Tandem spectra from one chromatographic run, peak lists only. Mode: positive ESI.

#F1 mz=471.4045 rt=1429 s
strong (>30%): 57.0300 89.0120 134.9631 299.3240 415.1220
medium (5-30%): 81.0380 87.0031 106.9730 109.1410 147.0170 165.0670 190.9091 207.2371 240.8761 254.8291 265.2650 359.0951 384.1760 415.4701 453.2760
weak (<5%): 123.1380 170.2140 206.9290 247.2961 331.2710 369.2641 429.2520 435.2010

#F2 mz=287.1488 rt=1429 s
strong (>30%): 68.9641 99.0561 111.0400
medium (5-30%): 42.9381 54.8910 57.0170 62.9190 71.0200 73.0470 80.9220 83.0160 109.0380 113.0741 117.0371 119.0071 124.8940 135.0190 159.1501 160.8781 161.9201 175.0071 179.9531 203.2340 212.9320 231.1530 259.2211 269.1570 272.7470

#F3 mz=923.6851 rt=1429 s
strong (>30%): 184.1341
medium (5-30%): 86.0020 104.1210 124.9701 239.8451 274.0460 279.9961 295.3430 296.8320 297.1741 298.2100 301.1071 315.1350 329.3490 381.2390 435.8960 439.2420 459.3501 479.3460 485.2660 509.2831 511.0420 511.4120 547.8810 550.8050 667.6350 718.1500 774.9640

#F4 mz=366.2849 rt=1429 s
strong (>30%): 57.0040 59.0690 71.0410 101.0950
medium (5-30%): 71.9670 81.1031 97.0550 109.0991 111.1491 116.9290 121.0710 123.1070 137.1330 139.1320 142.1150 143.1460 157.1241 173.0030 219.1920 222.2080 263.8571 272.1071 272.8970 275.0521 278.1431 284.7160 331.2170 348.1610

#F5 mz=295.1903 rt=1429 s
strong (>30%): 225.0970
medium (5-30%): 57.0131 73.0331 91.0750 226.9671
weak (<5%): 58.9020 69.0540 71.0410 74.9790 85.1091 93.0421 95.0830 100.9900 105.1111 109.0510 121.1570 137.1020 149.0230 161.1351 193.2151 203.0860 208.8400 221.1101 222.1280 229.0960 239.1130 249.2160 277.1300

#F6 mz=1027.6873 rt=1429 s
strong (>30%): 264.2241 265.2620 266.3080
medium (5-30%): 102.0941 104.0211 135.1200 184.1420 190.2341 252.0720 253.1900 281.8921 283.1790 298.2120 476.2440 478.3770 480.3040 504.4770 521.7980 522.2880 522.7520 551.2800 596.4720 627.8570 657.7300 685.4640 1027.6901
weak (<5%): 91.1100 953.4210

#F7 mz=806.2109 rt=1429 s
strong (>30%): 183.9010
medium (5-30%): 98.0480 125.8600 478.3900 496.4220 550.2971 623.5920
weak (<5%): 143.8990 313.3361 568.3350

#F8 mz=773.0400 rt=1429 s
strong (>30%): 184.0770
medium (5-30%): 129.0451 148.9140 184.9340 186.1580 221.1130 224.9800 225.9810 239.1220 239.9170 240.2520 295.2811 296.1301 299.0660 300.0020 313.1520 370.1451 423.8801 480.8330 490.1550 491.3790 492.3400 508.0461 510.7900 588.8340 712.9380
weak (<5%): 465.6630 533.9720

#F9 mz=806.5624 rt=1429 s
strong (>30%): 104.8650 125.8580
medium (5-30%): 72.9390 94.1290 94.9180 478.3470 479.3370 480.3441 496.4240 497.4140 498.4370 520.3930 551.4041 552.3680 625.5891
weak (<5%): 118.9740 258.1341 313.2350 314.3720 502.2791 528.4020 550.4010 569.3561 570.3590 623.5670 624.5880

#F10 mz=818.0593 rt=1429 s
strong (>30%): 184.0260 645.5150
medium (5-30%): 86.1041 185.0780 646.6010 769.5120 770.5350
weak (<5%): 74.1071 107.0391 124.9650 146.9810 351.0460 354.8970 478.2720 491.3071 499.8780 521.8880 528.8930 550.1871 551.2631 623.3260 624.4810 624.9130 646.2980 647.2910 759.6510 806.7401 807.7930

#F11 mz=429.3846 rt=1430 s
strong (>30%): 165.0531
medium (5-30%): 57.0401 71.0770 85.0980 149.0650 163.1210 175.0880 177.1151 191.1051 205.1260 219.1451 233.1600 401.3600
weak (<5%): 83.0961 95.1120 139.0940 187.1660 189.0800 201.0970 203.1680 204.1100 215.0990 275.1790 289.2010 303.2531 317.2180 359.1480 411.3351

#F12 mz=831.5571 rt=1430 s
strong (>30%): 184.0891 647.5060 648.5820 772.5590
medium (5-30%): 86.0681 146.8931 185.0990 571.6110 625.5941 626.4971 646.5150 771.5380
weak (<5%): 70.9570 81.0330 87.0370 90.9770 93.1230 95.0851 147.9361 149.0210 480.4101 515.1791 570.5660 623.5571 624.5090 645.4731 648.0620 773.0790

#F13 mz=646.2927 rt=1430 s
strong (>30%): 286.2380 287.2931
medium (5-30%): 184.1440 591.3760
weak (<5%): 62.0660 86.0520 97.0600 104.0421 264.2070 528.2800 535.2141

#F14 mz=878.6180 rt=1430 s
strong (>30%): 184.0700 252.3080 264.2040 602.4991
medium (5-30%): 81.0871 97.0640 124.9861 127.0800 164.1410 192.9460 217.0950 254.1310 283.1720 295.2620 311.9240 408.9320 481.2260 485.8630 519.4420 519.8330 537.4840 550.1370 577.2700 602.9110 603.3730 703.3510 720.7120
weak (<5%): 545.5500

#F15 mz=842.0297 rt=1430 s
strong (>30%): 184.0110 824.5990
medium (5-30%): 86.1110 100.0941 144.9141 220.2610 262.1671 384.0921 463.1770 478.5400 519.7430 531.7190 550.2030 551.0500 567.1910 573.9510 588.6260 591.3790 621.7601 671.6871 695.9540 705.0010 715.0010 716.3550 750.1670 770.6401 783.5340 789.0670

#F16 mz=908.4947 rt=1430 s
strong (>30%): 86.0910 244.0910 478.3590 479.3260 550.3230 551.3420
medium (5-30%): 87.1231 95.0871 163.1000 181.0520 184.1120 225.0731 241.9640 243.0200 259.0691 260.0100 262.1020 287.0270 287.8480 288.1690 419.3181 420.3170 439.0911 480.5751 491.1820 498.1750 536.3680 864.4930

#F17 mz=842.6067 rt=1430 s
strong (>30%): 264.2401
medium (5-30%): 86.0690 162.8580 184.1370 252.3031 282.3060 502.5131 520.4691 661.5161 785.6011
weak (<5%): 71.0430 85.0430 91.0020 97.0130 127.0800 135.1321 184.9980 236.2081 247.1541 256.1991 264.9341 490.5330 504.4030 504.7810 520.8790 623.6750

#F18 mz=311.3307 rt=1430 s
strong (>30%): 56.9170 221.0611 225.0480 239.0141
medium (5-30%): 54.9630 68.9930 71.0390 72.9900 81.0380 82.9891 85.0970 91.0640 97.0720 101.0230 109.0741 111.0420 226.9920 255.0770 275.2730 293.1960
weak (<5%): 59.0150 107.1171 123.0200 125.0550 151.0040 215.1501 238.1810 283.2620

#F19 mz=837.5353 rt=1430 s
strong (>30%): 184.1221
medium (5-30%): 86.0861 185.0750 186.0930 187.0420 479.3711 496.1001 550.2571 570.6290
weak (<5%): 70.9600 124.9000 187.9250 198.8871 303.3170 326.1741 352.1611 437.2430 478.4000 480.4171 498.1980 499.9900 505.3210 537.4421 550.5620 610.1790 626.7001 663.1480 699.0240

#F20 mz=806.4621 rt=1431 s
strong (>30%): 86.9970 87.9920 88.8780 182.9580 496.3890
medium (5-30%): 104.9980 107.0290 126.8710 128.0580 185.9550 313.2760 478.3610 550.3730 568.4280 623.6021
weak (<5%): 71.9930 89.9390 101.8580 103.9600 121.1620 124.1260 132.8530 138.8460 142.9581 144.1260 419.3610 491.2870

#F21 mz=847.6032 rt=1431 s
strong (>30%): 184.0810 570.5700
medium (5-30%): 81.1111 86.1070 95.0091 104.0981 164.9900 185.1351 198.1311 253.1850 264.2730 265.0991 266.1750 345.2560 346.0891 496.2730 529.1970 550.2850 571.0450 666.7330 788.4610
weak (<5%): 250.2730 478.1411 504.6900 624.4050 624.7200 663.1971 787.5310

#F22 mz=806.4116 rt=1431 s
strong (>30%): 183.9640 184.7820
medium (5-30%): 86.8920 183.2280
weak (<5%): 99.0390 99.9420 186.0530 478.3890 479.4130 496.3760 497.3921 551.3850 624.5520

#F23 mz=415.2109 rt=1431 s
strong (>30%): 119.0520 120.0530
medium (5-30%): 151.1350 152.0260
weak (<5%): 68.9621 73.0841 88.1051 90.9680 99.1031 102.0970 109.0890 110.9310 123.0691 129.0350 133.1270 134.9640 136.1671 162.9230 176.9650 178.0521 191.1130 201.9601 216.1640 228.2350 344.9400 345.3761 346.0280 360.1860

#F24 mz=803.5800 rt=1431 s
strong (>30%): 184.0291
medium (5-30%): 184.9430 620.5690
weak (<5%): 86.9461 95.0330 120.9740 125.0430 146.9400 173.0060 186.1671 196.2320 299.1940 303.9830 354.0261 375.0061 478.2081 500.8570 529.0211 550.2501 551.7180 558.1490 570.3931 571.7070 620.1220 621.0820 734.2520 744.2620 744.6290

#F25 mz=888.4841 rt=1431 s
strong (>30%): 86.1050 104.0931 268.0551 394.2000 420.2480 427.3081 478.2361 479.3300 490.1691 491.1211
medium (5-30%): 249.1040 376.2101 393.1071 419.0881 426.1480 474.3630 487.5221 488.3760 506.3331 507.4580 508.2460 525.1760 532.2200 533.3460 559.4740 563.2841 565.4640 629.8100

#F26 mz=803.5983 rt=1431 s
strong (>30%): 146.8970 184.0871 621.5090 745.5311
medium (5-30%): 86.0510 599.5510
weak (<5%): 69.0171 71.0691 83.0780 95.0910 97.1250 129.9991 185.0791 489.2880

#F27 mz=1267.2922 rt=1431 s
strong (>30%): 146.9150 550.2860 551.0060 645.3550 646.5570 828.6410
medium (5-30%): 155.8940 296.9050 478.4501 480.2590 502.9320 514.2450 544.5260 551.3661 552.2850 571.3301 574.9031 587.0210 623.3480 624.6250 645.7321 646.0510 647.2200 648.2970 721.2841 769.5570 770.4880 801.8070

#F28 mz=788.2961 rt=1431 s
strong (>30%): 184.0531
medium (5-30%): 185.1440 186.0870
weak (<5%): 86.0760 86.9651 95.0600 96.1221 104.0290 123.0300 124.9801 187.2251 187.9701 198.9980 265.1990 266.0820 266.9680 314.3340 414.7471 485.3871 491.5390 497.2750 543.2820 571.3701 604.4710 646.6960 683.7460 723.5390 770.1830

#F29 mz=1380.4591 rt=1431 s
strong (>30%): 462.7921 478.2681 546.8541 588.9250 617.0250 633.8391 648.0100
medium (5-30%): 461.8640 488.7471 490.8680 504.9610 520.7900 521.8030 532.7290 562.9310 564.9100 574.7050 575.0840 589.9230 605.9210 606.6191 616.0981 632.8101 648.9480 674.9770 675.9901 827.1851 1228.5441

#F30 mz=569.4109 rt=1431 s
strong (>30%): 225.2841
medium (5-30%): 94.8911 136.1700 151.1420 153.1230 163.1830 172.2240 458.4060 514.4641

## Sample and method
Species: Homo sapiens
Instrument: Orbitrap Eclipse
Study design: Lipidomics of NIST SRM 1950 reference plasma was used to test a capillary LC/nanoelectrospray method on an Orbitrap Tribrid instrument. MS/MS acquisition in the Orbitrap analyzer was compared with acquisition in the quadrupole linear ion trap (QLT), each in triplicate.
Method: MS/MS in quadrupole linear ion trap
Material: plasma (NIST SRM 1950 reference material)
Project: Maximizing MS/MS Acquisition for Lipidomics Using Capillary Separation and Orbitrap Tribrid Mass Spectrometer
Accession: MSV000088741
